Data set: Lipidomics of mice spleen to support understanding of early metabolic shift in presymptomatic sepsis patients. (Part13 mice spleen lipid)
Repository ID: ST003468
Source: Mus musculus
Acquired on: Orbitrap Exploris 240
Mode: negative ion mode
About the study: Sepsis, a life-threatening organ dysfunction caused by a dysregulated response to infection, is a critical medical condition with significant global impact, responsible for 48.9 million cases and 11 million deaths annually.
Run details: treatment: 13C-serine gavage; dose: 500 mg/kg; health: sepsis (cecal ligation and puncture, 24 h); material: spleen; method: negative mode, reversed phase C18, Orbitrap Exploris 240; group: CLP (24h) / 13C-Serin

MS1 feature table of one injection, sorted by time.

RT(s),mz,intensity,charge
482,508.876,1.8e5,-
483,790.539,8.8e5,-
483,985.212,3.3e5,-
483,1012.231,2.1e5,-
483,238.062,2.0e5,-
483,579.070,1.1e6,1
483,669.119,9.0e5,-
483,953.130,8.4e5,-
483,509.119,5.4e5,-
483,955.123,5.4e5,-
483,976.233,4.9e5,-
483,998.122,3.4e5,-
483,317.072,2.8e5,-
483,1055.094,2.8e5,1
483,1091.178,2.2e5,-
483,288.936,2.2e5,-
483,868.187,1.6e5,-
483,931.226,1.6e5,-
484,203.087,1.1e6,-
484,304.914,8.5e5,-
484,298.047,8.2e5,-
484,671.119,5.5e5,-
484,1068.065,4.8e5,1
484,1073.178,3.5e5,-
484,730.177,2.8e5,-
484,595.099,1.9e5,-
484,1022.126,1.8e5,-
484,1118.138,1.7e5,-
485,741.159,9.4e5,1
485,670.120,6.4e5,-
485,1064.227,5.0e5,1
485,987.210,3.9e5,-
485,986.212,3.2e5,-
485,1103.133,2.2e5,-
485,227.494,2.2e5,-
485,787.164,2.0e5,-
485,315.058,1.8e5,-
485,502.859,1.7e5,-
485,507.121,1.2e6,1
485,1054.154,7.5e5,-
485,1027.195,5.1e5,-
485,203.082,4.9e5,-
485,1100.133,3.4e5,-
485,937.180,2.6e5,1
485,1035.155,2.3e5,-
486,894.481,5.5e5,-
486,1037.087,4.0e5,-
486,1071.179,3.6e5,-
486,867.186,2.3e5,-
486,1089.184,2.2e5,-
486,582.068,2.1e5,-
487,1028.098,2.1e5,-
487,1053.154,1.0e6,-
487,887.565,8.1e5,-
487,1046.116,5.9e5,1
487,1093.102,3.7e5,-
487,1067.067,3.1e5,-
487,1066.214,2.9e5,1
487,803.197,2.3e5,-
487,800.612,1.7e5,-
487,1072.062,1.7e5,-
488,832.511,7.7e5,1
488,962.469,3.0e5,1
488,900.498,2.9e5,-
488,895.485,2.8e5,-
488,877.213,1.7e5,-
489,745.206,3.2e5,-
489,1039.129,1.7e5,-
489,888.568,4.0e5,-
489,927.562,4.0e5,2
489,967.102,1.7e5,-
490,811.126,3.8e5,1
490,822.482,1.8e5,-
490,818.177,1.2e6,1
490,653.087,8.4e5,1
490,671.099,6.4e5,1
490,744.051,6.0e5,1
490,861.182,5.7e5,1
490,796.598,4.9e5,-
490,918.206,2.9e5,1
490,995.548,2.3e5,-
490,938.102,1.8e5,-
490,929.071,1.5e5,-
491,865.592,5.6e5,1
491,859.185,4.9e5,-
491,860.185,4.4e5,-
491,920.082,2.8e5,-
491,782.495,2.6e5,-
491,968.089,2.6e5,-
491,595.124,1.6e5,-
492,862.597,1.1e6,1
492,930.113,3.9e5,1
492,982.088,3.0e5,1
492,921.084,2.7e5,-
492,958.534,2.1e5,-
492,1028.098,2.0e5,-
492,912.454,1.8e5,-
492,854.591,9.2e5,1
492,892.171,5.2e5,-
492,960.051,4.9e5,1
492,937.104,4.6e5,-
492,958.053,3.8e5,1
492,896.562,2.3e5,-
492,787.576,2.3e5,-
493,899.183,1.2e6,1
493,791.543,3.0e5,-
493,969.084,2.0e5,-
494,1146.095,2.3e5,-
494,970.083,2.3e5,-
494,875.158,9.1e5,1
496,879.194,8.8e5,1
496,884.053,2.5e5,-
496,1147.094,2.0e5,1
496,757.190,3.4e5,-
496,1019.221,2.4e5,1
496,882.056,2.3e5,-
496,1145.093,1.9e5,-
496,1132.135,1.8e5,-
496,1131.133,1.6e5,-
497,595.100,5.3e5,1
497,713.145,2.1e5,-
497,879.122,1.7e5,1
497,1056.044,1.6e5,1
498,795.166,6.1e5,1
498,445.084,3.8e5,1
498,758.191,2.8e5,1
498,804.471,2.1e5,1
498,967.173,2.1e5,1
498,714.147,1.6e5,-
498,814.500,1.2e6,1
498,876.469,7.2e5,1
498,793.169,6.4e5,-
498,794.170,5.3e5,-
498,944.457,4.3e5,1
498,1085.127,4.2e5,1
498,636.278,2.6e5,1
498,1133.135,1.7e5,1
498,866.456,1.5e5,1
499,902.114,7.0e5,1
499,820.188,4.5e5,1
499,882.487,3.2e5,1
499,878.121,2.2e5,-
499,877.121,2.2e5,-
499,1006.427,2.0e5,1
499,883.056,1.6e5,-
499,885.055,1.6e5,1
500,892.085,7.6e5,1
500,829.192,2.2e5,1
500,1012.445,1.8e5,1
500,937.181,5.6e5,1
500,1005.166,1.7e5,1
502,930.133,3.1e5,-
502,899.565,2.3e5,1
502,1007.149,4.0e5,1
502,568.495,1.9e5,-
502,963.123,1.7e5,1
503,931.136,3.7e5,-
503,929.132,3.3e5,-
503,803.104,1.8e5,-
504,992.072,4.6e5,1
504,984.042,2.2e5,1
504,982.042,1.9e5,1
504,231.917,1.5e5,-
505,933.131,2.4e5,-
507,817.157,5.4e5,1
507,727.108,2.8e5,-
507,728.108,2.2e5,1
507,932.145,2.1e5,-
507,776.522,3.3e5,1
508,812.543,1.1e6,1
508,790.536,5.1e5,1
508,840.574,4.6e5,1
508,257.819,2.0e5,-
509,836.542,5.1e5,1
509,808.510,2.1e5,1
509,255.822,2.0e5,-
509,221.842,5.2e5,-
510,762.565,2.0e5,1
511,953.121,5.8e5,1
511,219.845,7.9e5,-
511,902.484,1.8e5,1
512,235.926,5.8e5,-
512,1097.086,4.2e5,1
512,1107.980,4.2e5,1
512,1118.009,3.7e5,1
512,225.897,3.3e5,-
512,1105.982,3.2e5,1
512,1116.011,2.9e5,1
512,231.931,2.3e5,-
512,352.853,2.0e5,-
512,935.115,1.7e5,1
513,863.162,2.3e5,1
513,209.834,1.6e5,-
513,840.515,3.3e5,1
516,660.709,1.7e5,-
518,207.837,4.5e5,-
518,205.840,4.2e5,-
518,722.513,2.3e5,1
521,880.566,2.1e5,1
521,1023.090,1.5e5,1
522,969.084,1.6e5,-
523,748.528,8.0e5,1
523,746.137,2.0e5,1
523,567.088,1.7e5,1
523,970.080,1.6e5,1
523,743.139,7.5e5,1
523,1026.071,3.3e5,1
524,1007.145,3.0e5,1
524,968.085,1.9e5,-
524,1018.037,1.7e5,1
525,947.181,5.6e5,1
525,869.165,2.9e5,-
525,896.187,1.9e5,1
525,833.188,2.4e5,1
525,801.126,1.6e5,1
527,871.163,2.6e5,1
527,261.892,2.4e5,-
527,870.166,2.2e5,-
528,709.551,2.2e5,1
528,879.194,1.6e5,1
528,892.176,1.5e5,-
529,816.576,3.2e5,1
529,778.560,4.5e5,1
530,766.536,2.8e5,1
530,968.553,2.0e5,-
531,913.581,5.0e5,1
532,764.523,5.6e5,1
532,906.584,3.9e5,1
532,263.889,1.7e5,-
534,740.523,4.5e5,1
534,798.544,2.4e5,1
534,1199.120,1.6e5,-
535,492.109,2.6e5,1
535,931.130,2.3e5,1
535,929.131,2.0e5,1
536,502.138,3.7e5,1
536,803.104,3.3e5,-
536,512.166,2.4e5,1
536,229.921,2.4e5,-
536,229.874,2.2e5,-
536,1266.027,1.9e5,1
537,893.154,7.1e5,1
537,215.868,4.0e5,-
537,217.865,2.7e5,-
537,1131.133,3.3e5,1
537,804.105,2.8e5,1
537,1247.102,1.6e5,-
537,1148.123,1.5e5,1
538,920.457,5.3e5,1
538,997.081,4.5e5,-
538,820.478,2.9e5,1
538,897.151,1.7e5,1
539,852.470,1.1e6,1
539,858.487,5.5e5,1
539,1013.088,5.4e5,1
539,995.077,4.3e5,-
539,780.471,2.7e5,1
539,421.226,2.2e5,-
539,806.474,2.1e5,-
539,864.613,1.8e5,1
539,1446.033,3.3e5,1
539,982.427,2.4e5,1
539,988.443,2.2e5,1
539,868.442,1.9e5,1
539,807.485,1.9e5,-
539,491.359,1.8e5,-
539,1050.416,1.6e5,-
539,836.494,1.6e5,1
540,884.488,2.1e5,1
540,856.493,1.6e5,1
540,842.457,1.6e5,-
541,1006.123,1.1e6,1
541,996.082,4.5e5,-
541,998.085,4.4e5,1
541,239.949,3.7e5,-
541,504.135,2.5e5,-
541,867.435,2.0e5,-
541,843.585,1.8e5,-
542,934.205,1.9e5,-
543,788.581,1.0e6,1
543,970.203,7.7e5,1
543,978.173,2.7e5,1
543,946.578,2.0e5,1
543,732.103,1.6e5,1
543,1021.199,1.2e6,1
543,945.182,1.0e6,1
543,943.184,9.2e5,1
543,889.196,5.1e5,1
543,892.189,2.2e5,-
543,595.099,1.5e5,-
545,1024.199,5.3e5,-
545,977.172,3.0e5,-
545,745.119,2.3e5,1
545,1456.076,2.0e5,1
545,655.068,2.0e5,1
545,935.202,1.9e5,1
545,891.195,4.5e5,-
545,461.116,4.1e5,1
545,981.115,3.2e5,1
545,203.087,2.8e5,-
545,933.204,2.3e5,-
545,935.112,2.2e5,1
545,507.121,1.9e5,1
545,669.140,1.8e5,1
546,202.079,8.1e5,-
546,863.162,3.2e5,1
546,804.125,1.9e5,-
547,752.523,7.2e5,1
547,836.519,3.2e5,-
547,667.141,3.6e5,-
547,668.142,2.8e5,-
547,954.227,2.5e5,-
548,953.122,1.3e6,1
548,801.126,5.4e5,1
548,830.522,3.8e5,1
548,790.539,3.7e5,1
548,795.550,3.4e5,-
548,1044.174,2.1e5,1
548,1106.463,1.6e5,-
548,893.542,1.6e5,-
549,816.515,4.2e5,1
549,1044.492,2.2e5,-
549,231.932,1.6e5,-
549,878.486,2.7e5,-
549,969.486,2.3e5,1
549,983.536,1.9e5,1
549,904.606,1.5e5,1
550,768.531,8.0e5,1
550,221.025,7.5e5,-
550,1071.167,4.6e5,1
550,862.519,3.2e5,1
550,766.539,3.1e5,1
550,892.540,2.1e5,-
550,837.522,1.5e5,-
551,908.517,1.4e6,1
551,976.505,5.8e5,1
551,914.534,5.3e5,1
551,1482.091,2.5e5,1
551,1043.176,2.1e5,-
551,1037.475,1.8e5,-
551,1038.477,2.5e5,-
551,898.494,1.9e5,1
552,841.569,1.8e5,-
554,814.596,5.3e5,1
554,946.474,1.6e5,1
555,249.978,6.0e5,-
555,352.853,2.5e5,-
557,881.607,2.1e5,1
557,921.150,1.7e5,-
557,494.106,1.6e5,1
557,252.997,1.6e5,-
559,256.955,8.1e5,-
561,210.950,9.6e5,-
561,299.002,4.2e5,-
562,346.018,2.3e5,-
563,775.547,3.0e5,-
564,878.215,1.9e5,-
564,271.921,1.6e5,-
566,941.553,2.5e5,-
566,1064.492,2.2e5,-
566,877.214,2.1e5,-
566,879.214,1.7e5,1
566,204.974,1.6e5,-
566,1199.120,1.6e5,1
566,934.533,9.9e5,-
566,698.513,8.9e5,1
566,807.585,7.2e5,-
566,724.528,6.4e5,1
566,821.565,2.7e5,1
566,1009.550,1.9e5,1
567,1085.128,1.3e6,-
567,796.547,2.7e5,1
567,936.539,2.0e5,-
567,995.074,1.5e5,-
568,856.538,2.9e5,1
568,918.555,1.7e5,-
568,1002.520,5.0e5,1
568,874.569,3.1e5,1
568,1070.507,2.2e5,-
568,888.536,2.1e5,1
568,995.502,1.9e5,-
568,924.507,1.7e5,-
568,969.111,1.5e5,-
569,794.547,6.3e5,-
569,1004.217,1.9e5,-
569,1132.479,1.5e5,-
570,940.549,4.8e5,-
571,889.197,5.7e5,-
571,933.214,4.8e5,1
571,863.162,4.7e5,-
571,655.068,2.7e5,1
571,936.209,2.5e5,1
571,889.251,2.4e5,1
571,1030.115,2.3e5,1
571,745.114,2.1e5,1
571,1005.219,1.6e5,1
571,1020.091,1.5e5,-
572,990.166,1.1e6,1
572,963.074,3.8e5,-
572,996.188,2.0e5,1
